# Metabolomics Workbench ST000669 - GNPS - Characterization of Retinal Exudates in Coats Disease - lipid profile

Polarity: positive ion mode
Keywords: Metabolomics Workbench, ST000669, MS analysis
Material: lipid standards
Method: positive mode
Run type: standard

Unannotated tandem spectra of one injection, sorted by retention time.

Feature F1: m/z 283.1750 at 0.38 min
114.957 1.000
180.971 0.947
251.038 0.740
89.053 0.531
227.081 0.488
181.971 0.485
223.099 0.376
163.017 0.275
201.096 0.255
102.963 0.250
223.045 0.215
162.982 0.207
134.997 0.188
265.057 0.176
265.130 0.176
201.057 0.153
133.080 0.083
133.091 0.083
96.943 0.071
266.113 0.059
265.069 0.059
177.100 0.048

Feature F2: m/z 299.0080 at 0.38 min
135.002 1.000
299.008 0.455
217.081 0.345
217.106 0.254
258.085 0.207
217.003 0.157
186.999 0.148
130.938 0.128
243.063 0.086
96.950 0.048
104.994 0.040
57.070 0.033
221.055 0.033
180.978 0.030
217.042 0.026

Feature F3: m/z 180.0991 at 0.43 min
180.099 1.000
163.132 0.112
138.963 0.041
120.076 0.038

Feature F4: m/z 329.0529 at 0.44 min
329.053 1.000
247.005 0.123
164.918 0.042
246.923 0.037
104.992 0.024
247.087 0.019
229.109 0.014
262.982 0.012
276.146 0.009
98.983 0.008
186.995 0.008
208.952 0.008
135.006 0.006
128.961 0.006
195.093 0.006

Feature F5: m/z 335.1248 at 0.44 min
335.126 1.000
253.023 0.102
268.998 0.059
171.020 0.050
253.146 0.043
104.991 0.034
253.008 0.021
253.114 0.019
186.991 0.016
91.056 0.009
59.061 0.007
214.988 0.007

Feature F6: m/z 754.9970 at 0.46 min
344.984 1.000
754.993 0.702
508.990 0.658
590.988 0.531
672.979 0.236
262.981 0.197
673.016 0.127
642.897 0.117
591.027 0.104
426.990 0.103
694.839 0.054
616.811 0.051
426.968 0.046
550.869 0.040
616.850 0.026

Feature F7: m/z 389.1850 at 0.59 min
389.185 1.000
106.072 0.481
105.069 0.476
121.068 0.148
119.047 0.104
107.075 0.082
122.070 0.070
79.056 0.056
91.056 0.045
196.992 0.022

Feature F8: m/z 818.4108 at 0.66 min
415.212 1.000
432.240 0.660
818.405 0.331
387.182 0.302
119.085 0.150
404.210 0.111
281.137 0.073
404.193 0.051
135.080 0.028

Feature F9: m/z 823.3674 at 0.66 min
437.192 1.000
823.364 0.249
409.162 0.248

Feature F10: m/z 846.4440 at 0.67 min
415.211 1.000
432.236 0.495
846.442 0.306
119.085 0.113
281.139 0.054
135.079 0.024

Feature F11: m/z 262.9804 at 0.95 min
262.981 1.000
101.008 0.620
203.075 0.522
104.993 0.467
143.019 0.426
143.054 0.377
82.999 0.284
161.025 0.143
161.065 0.139
203.110 0.137
143.034 0.094
119.018 0.090
180.979 0.083
111.003 0.079
162.006 0.078
203.039 0.078
198.989 0.058
161.038 0.052
102.968 0.042
101.970 0.042
221.085 0.031
98.978 0.027

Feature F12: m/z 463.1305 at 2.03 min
281.048 1.000
223.061 0.476
297.080 0.377
207.033 0.354
371.105 0.316
355.069 0.275
342.025 0.202
445.198 0.173
299.067 0.142
149.046 0.128
267.005 0.126
403.130 0.110
445.126 0.086
446.136 0.077
444.973 0.077
430.082 0.076
265.017 0.074
384.945 0.071
280.926 0.069
256.962 0.066
282.982 0.061
268.986 0.060
